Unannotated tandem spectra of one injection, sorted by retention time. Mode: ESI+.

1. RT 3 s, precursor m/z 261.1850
strong (>30%): 261.185
medium (5-30%): 149.025 205.125
weak (<5%): 116.054 121.081 163.114 196.834 239.887

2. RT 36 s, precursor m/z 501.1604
strong (>30%): 501.158
medium (5-30%): 120.081 140.070 166.088 317.085
weak (<5%): 86.098 110.073 127.088 137.061 155.083 206.058 207.065 340.199 369.123

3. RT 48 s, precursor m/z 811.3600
strong (>30%): 110.072 811.356
medium (5-30%): 111.076 183.116 211.121 239.114 249.102 267.108 413.176 508.251 536.247 665.288
weak (<5%): 518.245 537.260

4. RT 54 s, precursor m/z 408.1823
strong (>30%): 167.070
medium (5-30%): 136.076 168.074 193.086 211.096 229.110 245.113 303.087
weak (<5%): 120.083 151.041 167.050 188.073 212.103 408.184

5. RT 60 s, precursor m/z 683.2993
strong (>30%): 110.072 285.119 683.299
medium (5-30%): 156.079 183.115 188.071 205.100 508.258 536.255
weak (<5%): 111.076 239.117 267.112 386.171 518.241

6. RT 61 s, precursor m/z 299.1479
strong (>30%): 299.152
medium (5-30%): 86.098 110.073 183.116 239.130 240.132 241.109 255.047 281.142
weak (<5%): 84.082 114.093 116.072 118.088 151.040

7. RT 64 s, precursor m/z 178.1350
strong (>30%): 178.135
medium (5-30%): 119.049
weak (<5%): 84.046 91.055 118.047 119.087 127.053 132.082 133.103 136.074 147.046 161.062 171.085 174.987

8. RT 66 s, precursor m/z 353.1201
strong (>30%): 353.121
medium (5-30%): 86.098 110.072 120.082 136.076 139.113 143.120 156.079 156.141 221.165 248.179 294.182
weak (<5%): 140.070 249.162

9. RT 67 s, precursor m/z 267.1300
strong (>30%): 166.086 267.126
medium (5-30%): 110.072 120.081 207.099 221.128 249.087
weak (<5%): 84.046 95.087 139.052 167.089 207.066 209.082 249.126

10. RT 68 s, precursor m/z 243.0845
strong (>30%): 140.049 155.073 181.052 243.084
medium (5-30%): 86.098 123.046 144.104 165.057 193.053 198.116 207.069 215.063 217.079 225.080

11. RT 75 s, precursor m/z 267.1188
strong (>30%): 110.072 156.079 207.065 207.103 209.082 245.011
medium (5-30%): 109.066 120.082 123.082 166.089 208.072 209.060 244.890 246.017

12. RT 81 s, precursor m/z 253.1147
strong (>30%): 193.084
medium (5-30%): 110.072 156.077 194.087 235.112
weak (<5%): 95.051 99.046 109.066 121.041 125.061 136.077 193.059 213.926

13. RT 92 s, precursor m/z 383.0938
strong (>30%): 110.072 140.068 156.079 252.134 338.206
medium (5-30%): 120.082 139.040 166.089 215.035 217.085 220.073 221.082 233.044 234.126

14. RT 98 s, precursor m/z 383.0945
strong (>30%): 383.094
medium (5-30%): 110.072 140.069 156.079 215.032 233.042 280.165 338.207 343.997
weak (<5%): 120.082 171.104 246.995 252.137 320.203

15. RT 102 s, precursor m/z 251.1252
strong (>30%): 251.125
weak (<5%): 84.082 86.097 99.045 109.065 110.072 123.081 139.041 163.077 191.073 192.080 193.085 223.096 235.097

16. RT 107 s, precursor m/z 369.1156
strong (>30%): 369.115
medium (5-30%): 110.072 145.086 156.077 185.081 324.192 353.014
weak (<5%): 86.098 95.062 116.072 121.041 123.046 140.070 167.072

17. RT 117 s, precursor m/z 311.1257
strong (>30%): 211.075
medium (5-30%): 139.050 151.039 212.079 225.091 251.107 253.085 275.106 293.149
weak (<5%): 249.090 254.089 257.096 269.117 293.118

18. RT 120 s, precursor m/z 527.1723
strong (>30%): 527.173
medium (5-30%): 140.068 211.079 220.071 221.078 283.151 329.084 465.173 467.152
weak (<5%): 110.072 267.121 311.133 383.132 466.175

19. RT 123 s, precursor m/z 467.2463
strong (>30%): 467.246
medium (5-30%): 167.070 213.112 232.070
weak (<5%): 163.075 168.074 195.101 209.080 211.099 214.116 259.079 287.148 288.152 438.150

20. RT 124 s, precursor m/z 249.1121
strong (>30%): 131.086 159.080 161.096 187.075 189.091 204.078 231.102
medium (5-30%): 86.097 109.065 129.070 157.065 171.080 173.096 216.078

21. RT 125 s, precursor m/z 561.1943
strong (>30%): 561.194
medium (5-30%): 399.141
weak (<5%): 86.098 110.073 123.046 129.104 189.054 202.110 368.127 369.135 398.141 400.147 481.274 533.170

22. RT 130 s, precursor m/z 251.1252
strong (>30%): 251.125
weak (<5%): 85.065 86.097 93.071 95.050 95.086 99.044 107.049 109.066 110.072 123.081 135.082 175.114 192.105

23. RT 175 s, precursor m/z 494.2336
strong (>30%): 107.049 133.065
medium (5-30%): 108.053 134.068 149.060 177.091 191.106 297.148
weak (<5%): 89.060 121.065 165.091 279.138 298.152 315.159

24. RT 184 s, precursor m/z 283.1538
strong (>30%): 99.044 101.060 163.112 205.122 223.133 247.132 253.105 265.143 283.157
medium (5-30%): 95.086 109.065 135.119 137.096 227.127

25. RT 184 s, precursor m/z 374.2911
strong (>30%): 76.040 81.070 95.086 99.046 107.086 123.081 125.096 127.113 155.107 211.133 275.200 293.216 311.227 340.248

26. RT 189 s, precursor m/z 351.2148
strong (>30%): 93.071 95.050 95.087 99.044 107.086 109.065 111.082 119.086 121.103 123.081 125.096 149.096 293.177 333.208

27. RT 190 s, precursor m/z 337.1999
strong (>30%): 337.198
medium (5-30%): 95.086 99.044 109.065 123.081
weak (<5%): 81.071 93.070 95.050 107.086 111.081 125.096 149.096 153.091 165.091

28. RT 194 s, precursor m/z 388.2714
strong (>30%): 76.040 81.071 95.050 95.086 99.044 107.086 109.065 121.101 123.081 125.096 167.070 181.049 209.081 327.122

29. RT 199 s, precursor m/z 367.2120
strong (>30%): 99.044 109.065 165.091 367.209
medium (5-30%): 93.070 95.050 95.086 97.065 107.086 119.086 123.081 125.060 137.096 183.102

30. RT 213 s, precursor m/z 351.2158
strong (>30%): 351.214
medium (5-30%): 93.070 99.044 107.086 123.081 125.096 149.096 165.091 167.106 183.102 209.117 251.126 293.174 333.206

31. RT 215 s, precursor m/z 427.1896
strong (>30%): 83.050 93.070 95.086 99.044 107.086 109.065 123.044 123.081 125.096 127.076 151.039 177.054 247.132 275.127

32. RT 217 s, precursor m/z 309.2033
strong (>30%): 81.070 95.086 99.044 107.049 107.086 123.081 125.096 133.065 137.060 161.062 162.067 211.075 235.075 291.194

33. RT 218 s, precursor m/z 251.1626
strong (>30%): 251.162
medium (5-30%): 85.065 93.070 95.086 105.070 107.086 111.081 123.081 125.096 133.101 151.112 169.122 175.112 233.153

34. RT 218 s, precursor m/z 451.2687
strong (>30%): 335.182 451.267
medium (5-30%): 251.125 336.186 377.193 393.224 433.257
weak (<5%): 125.096 137.060 165.090 309.166 349.198 394.228 434.261

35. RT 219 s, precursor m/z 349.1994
strong (>30%): 349.198
medium (5-30%): 99.044 333.206
weak (<5%): 93.070 95.086 107.086 109.065 123.080 125.096 149.096 175.073 183.102 209.117 293.174

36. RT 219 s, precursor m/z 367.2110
strong (>30%): 367.215
medium (5-30%): 81.071 93.070 95.050 95.086 99.044 101.060 107.086 109.065 109.102 111.081 123.081 125.096 349.200

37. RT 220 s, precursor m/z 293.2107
strong (>30%): 81.070 93.070 95.086 99.046 105.070 107.086 119.086 123.081 125.096 127.077 127.112 133.101 149.096 275.205

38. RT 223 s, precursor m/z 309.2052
strong (>30%): 81.070 93.070 95.086 99.044 107.086 109.065 109.101 123.081 125.096 127.112 205.122 223.133 291.195 309.209

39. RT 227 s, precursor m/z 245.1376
strong (>30%): 97.102 117.055 125.096 189.112 226.180
medium (5-30%): 81.070 83.086 107.086 124.087 171.102 180.177 190.118 227.127 227.183

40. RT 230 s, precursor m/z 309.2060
strong (>30%): 81.070 93.070 95.086 99.044 99.081 107.086 109.101 123.081 125.096 151.112 273.185 291.195 293.216 309.209

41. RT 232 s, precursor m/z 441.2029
strong (>30%): 81.070 93.070 95.050 95.086 99.045 107.086 109.065 111.081 121.101 125.096 133.103 143.107 149.098 153.091

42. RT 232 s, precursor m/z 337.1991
strong (>30%): 337.198
medium (5-30%): 81.070 93.070 95.050 95.086 99.044 107.086 109.065 109.103 121.101 123.081 125.096 133.101 307.096

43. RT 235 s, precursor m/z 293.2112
strong (>30%): 81.070 93.070 95.086 99.045 99.081 107.086 109.102 119.086 123.081 133.101 149.096 151.112 275.205 293.216

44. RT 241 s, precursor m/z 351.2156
strong (>30%): 351.214
medium (5-30%): 81.071 85.065 93.070 95.086 99.044 107.086 109.065 109.101 123.082 125.096 133.103 135.081 333.210

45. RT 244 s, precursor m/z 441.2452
strong (>30%): 125.096 441.248
medium (5-30%): 81.070 93.070 95.086 97.102 99.045 107.086 109.065 109.101 121.102 133.101 151.075 352.130

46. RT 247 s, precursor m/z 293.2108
strong (>30%): 81.070 93.070 95.050 95.086 99.081 107.086 109.101 119.086 121.101 123.081 149.096 151.112 275.205 277.220

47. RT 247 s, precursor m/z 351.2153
strong (>30%): 351.214
weak (<5%): 81.070 85.065 93.070 95.086 99.045 107.086 109.065 109.101 119.086 121.103 123.081 151.112 333.209

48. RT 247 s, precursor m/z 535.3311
strong (>30%): 535.328
medium (5-30%): 89.060 107.086 125.096 184.073 335.186 393.226 419.241 477.283
weak (<5%): 109.065 137.060 173.081 379.209 517.319

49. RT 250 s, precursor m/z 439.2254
strong (>30%): 81.071 93.071 95.050 95.086 99.045 107.086 109.065 109.103 111.081 125.096 149.096 163.111 213.112 227.127

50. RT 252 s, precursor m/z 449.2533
strong (>30%): 81.070 93.070 99.045 107.086 123.082 125.096 133.065 137.060 139.050 193.123 227.127 333.095 351.221 433.260

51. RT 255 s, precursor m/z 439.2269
strong (>30%): 81.070 93.070 95.086 99.046 107.086 109.065 109.101 121.101 125.096 195.103 211.094 227.127 251.125 267.125

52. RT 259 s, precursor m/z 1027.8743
strong (>30%): 240.232
medium (5-30%): 241.235 343.295 344.298

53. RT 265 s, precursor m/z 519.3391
strong (>30%): 519.336
medium (5-30%): 95.086 107.086 109.101 125.096 184.074
weak (<5%): 81.070 93.070 99.045 109.065 149.096 403.208 461.298 503.342

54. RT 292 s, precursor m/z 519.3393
strong (>30%): 519.332
medium (5-30%): 81.070 95.086 107.086 109.101 125.096 137.060 184.073 230.248
weak (<5%): 93.070 97.102 121.101 123.081 149.097

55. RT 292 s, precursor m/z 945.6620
strong (>30%): 268.263
medium (5-30%): 106.087 269.267 371.326 393.308
weak (<5%): 126.053 240.232 268.223 268.236 288.253 290.245 335.303 372.330

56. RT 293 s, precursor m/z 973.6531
strong (>30%): 268.263
medium (5-30%): 269.266 371.326
weak (<5%): 372.330

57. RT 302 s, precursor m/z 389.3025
strong (>30%): 149.023 254.248
medium (5-30%): 125.096 163.003 201.148 255.251
weak (<5%): 97.102 109.101 127.112 167.034 189.112 227.127 245.138 345.170

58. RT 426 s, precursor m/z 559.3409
strong (>30%): 222.965 279.027
medium (5-30%): 127.021 128.923 149.098 204.954 223.967 280.030 281.029 335.089
weak (<5%): 95.050 117.091 222.944 224.961

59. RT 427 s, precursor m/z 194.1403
strong (>30%): 85.077 97.076 109.076 110.072 111.092 112.087 124.087 136.087 149.082 150.066 151.098 153.113 177.113 194.143

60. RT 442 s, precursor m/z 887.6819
strong (>30%): 887.678
medium (5-30%): 117.092
weak (<5%): 85.103 101.061 115.076 147.122 292.738 380.797 384.234 392.419 498.526

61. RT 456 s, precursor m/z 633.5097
strong (>30%): 633.507
medium (5-30%): 89.061 90.978 95.087 158.966 226.951 283.267 461.369
weak (<5%): 81.071 85.102 117.092 383.322 433.335 439.386

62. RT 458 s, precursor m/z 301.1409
strong (>30%): 240.232 261.189
medium (5-30%): 80.949 85.077 110.072 112.088 136.088 138.104 151.099 165.115 175.098 217.124 241.238 283.171

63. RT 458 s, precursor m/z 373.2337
strong (>30%): 90.977 327.227
medium (5-30%): 255.235 283.266 327.192 328.235 373.237
weak (<5%): 95.087 112.088 175.101 348.028

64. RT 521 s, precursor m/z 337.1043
strong (>30%): 337.104
medium (5-30%): 315.889
weak (<5%): 77.764 79.638 83.149 85.293 157.661 239.363 264.828 322.405

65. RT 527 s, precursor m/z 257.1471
strong (>30%): 140.068
medium (5-30%): 234.956 253.884 257.151
weak (<5%): 84.961 141.072 197.894 215.904 217.962

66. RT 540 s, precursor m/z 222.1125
strong (>30%): 113.965 155.975 156.985 159.969 177.956 200.972 222.116
medium (5-30%): 119.051 131.976 141.961 165.057 174.994 178.123 200.020

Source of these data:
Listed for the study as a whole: Homo sapiens, environmental samples
MS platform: Orbitrap (Q-Exactive)
Study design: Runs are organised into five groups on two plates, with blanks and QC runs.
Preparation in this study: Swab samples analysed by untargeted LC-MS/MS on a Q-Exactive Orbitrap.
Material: swab
Repository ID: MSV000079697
